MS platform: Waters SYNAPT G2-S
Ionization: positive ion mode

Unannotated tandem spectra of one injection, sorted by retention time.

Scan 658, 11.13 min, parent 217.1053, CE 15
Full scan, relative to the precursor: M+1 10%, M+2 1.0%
107.075(33%)
111.883(29%)
115.053(44%)
116.056(57%)
118.064(51%)
119.839(45%)
121.089(57%)
143.069(35%)
147.080(47%)
148.082(29%)
163.083(29%)
172.111(100%)
175.085(33%)
175.120(57%)
176.140(37%)
178.059(37%)
189.114(27%)
201.173(37%)

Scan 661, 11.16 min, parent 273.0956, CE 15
109.075(68%)
114.078(39%)
115.057(34%)
117.072(50%)
130.907(39%)
134.838(34%)
149.082(34%)
152.064(36%)
162.105(59%)
162.919(64%)
165.833(32%)
167.076(34%)
186.113(38%)
193.933(43%)
195.211(46%)
204.867(46%)
204.901(36%)
208.103(50%)
208.765(46%)
209.149(100%)
219.820(36%)
221.882(55%)
229.851(36%)
257.813(36%)
258.785(64%)
259.968(41%)
265.234(34%)
268.962(66%)

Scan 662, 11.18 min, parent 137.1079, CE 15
107.313(100%)
137.109(89%)

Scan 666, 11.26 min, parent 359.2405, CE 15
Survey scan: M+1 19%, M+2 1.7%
102.094(6%)
159.083(6%)
194.962(6%)
217.163(17%)
219.928(18%)
223.072(8%)
224.026(8%)
228.088(8%)
241.107(14%)
241.291(8%)
275.122(8%)
279.219(12%)
300.117(7%)
313.197(6%)
315.144(9%)
327.214(6%)
359.240(100%)

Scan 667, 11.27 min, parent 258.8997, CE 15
121.076(66%)
124.085(41%)
156.079(61%)
163.098(90%)
167.075(51%)
173.104(39%)
174.112(76%)
178.135(85%)
185.109(100%)
187.150(49%)
200.106(68%)
202.097(46%)
219.091(71%)
232.111(56%)

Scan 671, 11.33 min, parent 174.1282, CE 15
106.043(56%)
117.046(60%)
117.056(44%)
120.064(35%)
130.070(35%)
132.081(67%)
134.074(91%)
145.087(49%)
146.098(100%)
147.092(56%)
147.104(53%)
148.094(51%)
156.070(33%)
157.076(40%)
158.095(56%)
159.094(47%)
159.099(35%)
160.087(35%)
160.100(66%)
160.105(95%)
174.132(90%)

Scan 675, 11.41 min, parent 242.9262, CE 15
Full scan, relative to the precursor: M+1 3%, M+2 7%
142.053(60%)
147.056(83%)
168.134(57%)
168.216(100%)
170.098(51%)
172.111(43%)
184.969(40%)
185.105(46%)
186.104(43%)
201.115(43%)
226.132(54%)

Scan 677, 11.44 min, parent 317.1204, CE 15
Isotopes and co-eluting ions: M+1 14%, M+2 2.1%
104.940(18%)
109.889(21%)
112.981(23%)
121.966(35%)
184.889(16%)
184.983(17%)
197.134(16%)
198.131(27%)
207.194(15%)
212.197(23%)
215.248(17%)
224.124(19%)
232.289(16%)
235.072(29%)
244.721(32%)
245.040(19%)
253.090(18%)
256.887(25%)
268.848(30%)
271.878(27%)
277.096(23%)
278.772(18%)
290.701(22%)
291.134(23%)
294.753(19%)
308.077(18%)
309.758(24%)
317.118(100%)

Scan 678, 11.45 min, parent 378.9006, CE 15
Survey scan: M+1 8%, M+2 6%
133.074(100%)
142.935(86%)
159.006(62%)
218.125(75%)
284.177(79%)
368.920(62%)

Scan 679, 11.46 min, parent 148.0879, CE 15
117.054(36%)
132.068(28%)
133.076(28%)
148.086(100%)

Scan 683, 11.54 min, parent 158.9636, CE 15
119.062(69%)
132.083(100%)
140.152(59%)
144.077(82%)

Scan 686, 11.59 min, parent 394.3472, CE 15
175.116(22%)
192.222(20%)
192.238(38%)
198.005(40%)
200.956(40%)
259.130(30%)
263.229(22%)
285.036(28%)
303.958(41%)
306.687(36%)
308.242(48%)
322.252(83%)
324.254(19%)
349.785(62%)
350.424(33%)
357.747(30%)
394.343(100%)
394.352(33%)

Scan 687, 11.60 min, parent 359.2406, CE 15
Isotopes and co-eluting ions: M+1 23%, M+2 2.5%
109.078(4%)
144.103(7%)
203.995(3%)
224.034(4%)
244.084(3%)
248.135(5%)
257.874(9%)
265.123(7%)
289.143(5%)
359.240(100%)

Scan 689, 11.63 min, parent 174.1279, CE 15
103.027(35%)
104.059(44%)
108.060(35%)
109.009(47%)
115.074(37%)
117.059(41%)
117.839(35%)
119.050(33%)
121.004(42%)
124.905(60%)
126.966(29%)
132.074(42%)
134.960(35%)
136.044(29%)
136.088(77%)
137.106(73%)
138.853(33%)
148.157(35%)
152.035(100%)
158.098(47%)
160.085(77%)
160.110(52%)
161.070(38%)
161.091(38%)
168.958(29%)
171.113(29%)
172.036(65%)
174.131(67%)

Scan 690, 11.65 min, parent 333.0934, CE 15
104.052(43%)
121.099(100%)
127.137(33%)
214.810(32%)
223.135(32%)
274.229(32%)
281.702(57%)

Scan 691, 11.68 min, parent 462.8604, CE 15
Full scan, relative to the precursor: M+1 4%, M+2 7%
122.924(59%)
200.865(24%)
271.126(42%)
317.153(29%)
344.180(100%)
350.041(23%)
390.098(27%)

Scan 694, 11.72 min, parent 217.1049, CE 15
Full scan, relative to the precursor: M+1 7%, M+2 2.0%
109.079(86%)
117.047(80%)
117.057(74%)
124.091(71%)
134.074(40%)
134.099(100%)
135.928(40%)
143.060(83%)
143.073(63%)
150.114(43%)
160.074(63%)
177.105(46%)
205.086(43%)

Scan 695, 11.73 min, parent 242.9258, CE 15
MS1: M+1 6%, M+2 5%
123.045(40%)
124.086(32%)
127.966(47%)
136.076(32%)
144.056(100%)
146.087(45%)
162.107(32%)
172.116(45%)
184.088(47%)
185.084(32%)
196.108(38%)
198.090(68%)
198.125(36%)
205.129(70%)
207.093(47%)
212.104(34%)

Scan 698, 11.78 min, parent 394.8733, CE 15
176.938(65%)
189.139(100%)
261.117(54%)
272.989(62%)
294.293(58%)
302.100(62%)
312.928(88%)
350.120(77%)
351.780(73%)
355.150(62%)
357.148(80%)
357.157(66%)
374.183(65%)
377.745(69%)
381.177(100%)
389.310(81%)

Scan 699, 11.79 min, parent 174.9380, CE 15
107.060(40%)
118.066(44%)
119.063(35%)
121.087(42%)
132.055(19%)
132.083(26%)
135.013(100%)
135.094(31%)
136.018(30%)
136.023(48%)
136.028(16%)
140.858(23%)
145.077(31%)
149.123(26%)
159.103(60%)
160.084(43%)
161.106(23%)
162.091(25%)

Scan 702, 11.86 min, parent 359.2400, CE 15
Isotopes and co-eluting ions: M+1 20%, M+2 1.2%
120.081(10%)
185.113(7%)
240.272(10%)
253.148(9%)
347.953(10%)
359.239(100%)

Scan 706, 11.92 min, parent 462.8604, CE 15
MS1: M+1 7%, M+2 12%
104.995(35%)
122.924(67%)
124.922(81%)
135.975(63%)
195.012(47%)
203.149(44%)
222.873(67%)
242.925(35%)
302.086(44%)
344.787(49%)
356.154(47%)
358.927(77%)
375.015(44%)
375.098(33%)
382.818(81%)
389.724(44%)
406.156(60%)
434.825(33%)
447.222(100%)

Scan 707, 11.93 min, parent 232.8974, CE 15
105.045(44%)
105.070(56%)
110.080(47%)
135.094(46%)
141.050(46%)
150.067(62%)
150.094(31%)
150.113(54%)
162.132(96%)
176.082(48%)
187.123(100%)
191.144(40%)
213.148(85%)
215.097(33%)
220.112(31%)

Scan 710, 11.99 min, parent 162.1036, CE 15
109.079(42%)
119.059(39%)
119.085(60%)
120.079(86%)
123.077(44%)
123.091(74%)
124.089(42%)
135.094(63%)
148.084(74%)
150.024(100%)

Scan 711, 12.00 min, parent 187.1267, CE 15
104.053(75%)
118.067(90%)
146.084(100%)
160.088(90%)
160.101(76%)
175.112(100%)

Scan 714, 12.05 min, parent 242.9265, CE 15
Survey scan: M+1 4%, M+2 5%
115.056(33%)
124.088(83%)
128.063(31%)
140.145(40%)
144.068(59%)
157.085(33%)
187.128(100%)
203.126(33%)
203.153(39%)
211.052(55%)
212.242(51%)
228.966(39%)
229.085(43%)

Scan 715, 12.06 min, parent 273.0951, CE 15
106.065(48%)
139.095(90%)
161.098(100%)
175.113(57%)
176.144(55%)
177.079(48%)
188.117(67%)
203.131(60%)
215.133(37%)
216.103(37%)
233.108(48%)
235.137(90%)
258.961(48%)

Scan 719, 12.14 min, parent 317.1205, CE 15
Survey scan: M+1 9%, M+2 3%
121.084(19%)
123.068(19%)
203.021(18%)
218.153(19%)
222.101(23%)
258.233(39%)
262.157(23%)
270.136(30%)
277.182(21%)
317.122(100%)

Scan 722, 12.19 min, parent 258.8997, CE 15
103.857(80%)
109.075(53%)
130.066(70%)
134.074(50%)
148.113(100%)
157.069(73%)
160.078(50%)
171.089(63%)
175.084(47%)
177.101(49%)
186.947(53%)
188.123(60%)
190.185(53%)
199.120(90%)
200.083(70%)
224.124(57%)
230.072(67%)
240.088(53%)

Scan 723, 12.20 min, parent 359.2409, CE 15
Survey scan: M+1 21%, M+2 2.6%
107.987(9%)
139.073(5%)
155.071(6%)
167.110(7%)
170.061(5%)
190.124(8%)
243.271(7%)
274.198(4%)
309.962(5%)
315.716(4%)
320.919(5%)
321.237(4%)
326.974(8%)
359.240(100%)

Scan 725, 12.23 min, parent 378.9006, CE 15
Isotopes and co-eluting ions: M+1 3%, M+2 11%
108.007(61%)
117.006(57%)
130.015(59%)
154.983(50%)
156.946(50%)
158.970(48%)
171.062(48%)
171.078(54%)
174.892(57%)
202.064(54%)
203.256(70%)
212.118(73%)
213.074(55%)
216.093(48%)
226.867(62%)
227.254(55%)
249.024(68%)
265.241(59%)
303.210(50%)
319.776(48%)
323.314(100%)
338.924(88%)
339.698(62%)
342.118(77%)
360.943(57%)
368.438(95%)
373.696(57%)
376.155(54%)

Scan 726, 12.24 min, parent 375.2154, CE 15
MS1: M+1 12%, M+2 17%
112.897(100%)
133.065(81%)
260.166(53%)
276.180(63%)
288.270(91%)
293.184(49%)
359.182(56%)

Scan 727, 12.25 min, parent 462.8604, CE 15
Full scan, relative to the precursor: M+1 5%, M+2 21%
106.951(100%)
122.890(73%)
122.924(64%)
190.911(64%)
302.132(84%)
306.746(34%)
382.023(36%)
403.131(46%)

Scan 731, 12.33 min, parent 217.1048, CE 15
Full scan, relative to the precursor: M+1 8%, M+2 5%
115.055(43%)
132.837(33%)
133.072(41%)
134.099(27%)
135.090(29%)
142.068(37%)
149.072(45%)
152.867(27%)
160.088(33%)
161.081(35%)
163.112(43%)
177.044(47%)
178.135(100%)
197.997(31%)

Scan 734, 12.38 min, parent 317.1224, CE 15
114.894(50%)
145.809(100%)
171.117(38%)
183.009(50%)
192.897(73%)
197.072(52%)
205.076(90%)
223.098(43%)
237.107(50%)
257.147(67%)
265.046(75%)
289.029(38%)
295.343(65%)
296.686(62%)
317.119(48%)

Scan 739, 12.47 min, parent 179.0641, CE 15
106.076(93%)
111.092(36%)
122.082(51%)
135.106(33%)
136.024(100%)
138.016(58%)
138.090(40%)
140.049(49%)
140.085(51%)
148.110(42%)
156.103(82%)
161.105(49%)
163.027(64%)
164.042(40%)

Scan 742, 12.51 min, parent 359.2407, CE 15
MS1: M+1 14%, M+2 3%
173.077(5%)
206.100(5%)
231.088(10%)
238.171(7%)
271.191(12%)
287.102(8%)
303.151(6%)
359.241(100%)

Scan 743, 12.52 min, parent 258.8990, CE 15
117.054(37%)
117.072(31%)
120.079(51%)
121.064(33%)
133.130(29%)
145.088(31%)
159.165(31%)
164.095(61%)
214.137(41%)
224.113(100%)

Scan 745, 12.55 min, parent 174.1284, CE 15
101.113(16%)
107.969(22%)
109.995(48%)
111.973(50%)
117.058(17%)
117.073(28%)
122.060(100%)
128.055(18%)
130.911(17%)
131.075(36%)
135.105(34%)
141.058(19%)
144.082(33%)
147.820(26%)
158.972(28%)
159.105(18%)
160.030(47%)
160.086(39%)
160.105(40%)
168.056(19%)

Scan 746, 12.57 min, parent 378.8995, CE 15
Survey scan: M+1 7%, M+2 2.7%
185.880(100%)
186.917(63%)
198.954(60%)
209.905(80%)
328.407(66%)
339.295(49%)
346.894(80%)
353.117(94%)
363.126(43%)
366.900(54%)

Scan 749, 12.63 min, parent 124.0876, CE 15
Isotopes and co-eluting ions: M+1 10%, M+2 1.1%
103.985(48%)
104.054(55%)
105.931(51%)
115.872(26%)
117.040(49%)
119.159(48%)
120.992(72%)
124.089(100%)

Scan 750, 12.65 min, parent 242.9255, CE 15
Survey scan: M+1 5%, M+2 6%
132.082(70%)
134.095(72%)
145.100(74%)
156.027(56%)
158.098(37%)
162.086(37%)
163.122(88%)
170.082(63%)
171.090(100%)
174.106(44%)
175.123(67%)
184.087(63%)
186.105(70%)
188.129(35%)
204.129(51%)
227.081(40%)
238.869(84%)

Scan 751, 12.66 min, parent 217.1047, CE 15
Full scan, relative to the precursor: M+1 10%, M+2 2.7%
108.053(35%)
115.056(20%)
118.067(25%)
119.060(53%)
121.089(22%)
124.085(50%)
141.070(51%)
145.086(22%)
159.073(70%)
161.072(37%)
161.111(42%)
163.103(100%)
175.120(20%)
179.116(34%)
200.087(24%)
217.102(67%)

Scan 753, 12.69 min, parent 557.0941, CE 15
101.974(64%)
111.100(53%)
125.958(39%)
146.890(32%)
177.092(38%)
190.968(39%)
202.910(100%)
214.826(44%)
220.864(37%)
246.723(40%)
257.049(31%)
278.300(36%)
280.191(58%)
309.791(54%)
338.281(59%)
344.084(37%)
357.224(40%)
377.406(34%)
390.409(32%)
415.400(33%)
423.000(39%)
427.868(46%)
436.230(33%)
442.013(40%)
461.885(53%)
500.445(39%)
502.181(60%)
522.527(33%)

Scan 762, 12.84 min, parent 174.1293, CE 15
120.081(49%)
121.063(82%)
121.072(41%)
121.077(31%)
130.065(53%)
131.060(47%)
132.081(100%)
136.021(39%)
144.078(29%)
144.087(45%)
148.089(65%)
159.092(69%)
160.113(41%)
161.094(69%)

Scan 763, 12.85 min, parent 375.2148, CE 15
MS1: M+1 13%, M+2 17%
144.079(83%)
206.154(100%)
255.231(48%)
284.334(52%)
375.214(76%)

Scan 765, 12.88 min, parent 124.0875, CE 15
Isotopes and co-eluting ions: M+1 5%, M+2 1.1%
117.081(15%)
119.965(14%)
124.089(100%)

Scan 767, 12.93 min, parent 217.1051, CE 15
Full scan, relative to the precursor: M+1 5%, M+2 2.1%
107.085(77%)
119.075(100%)
131.071(39%)
137.084(50%)
148.115(41%)
150.093(54%)
159.076(39%)
161.107(91%)
176.124(57%)

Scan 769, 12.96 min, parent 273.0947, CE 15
107.895(85%)
123.965(41%)
129.878(46%)
130.940(48%)
141.847(43%)
156.944(61%)
160.953(67%)
161.049(39%)
165.872(72%)
169.801(39%)
172.114(39%)
173.964(43%)
181.088(50%)
183.104(41%)
184.211(39%)
185.833(67%)
192.057(70%)
198.072(72%)
204.223(50%)
217.006(52%)
227.262(72%)
232.239(72%)
246.991(43%)
247.119(100%)
255.237(50%)
258.183(63%)
265.937(74%)
273.095(43%)

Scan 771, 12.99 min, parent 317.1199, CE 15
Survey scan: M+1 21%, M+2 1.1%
123.910(13%)
130.965(29%)
157.089(18%)
172.117(10%)
201.046(11%)
212.111(14%)
278.141(12%)
279.039(10%)
317.123(100%)

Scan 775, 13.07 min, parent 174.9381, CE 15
106.063(28%)
108.067(23%)
120.057(24%)
135.014(14%)
135.092(16%)
136.022(100%)
137.180(14%)
143.073(27%)
144.082(27%)
145.088(22%)
147.845(34%)
161.093(28%)
161.110(18%)
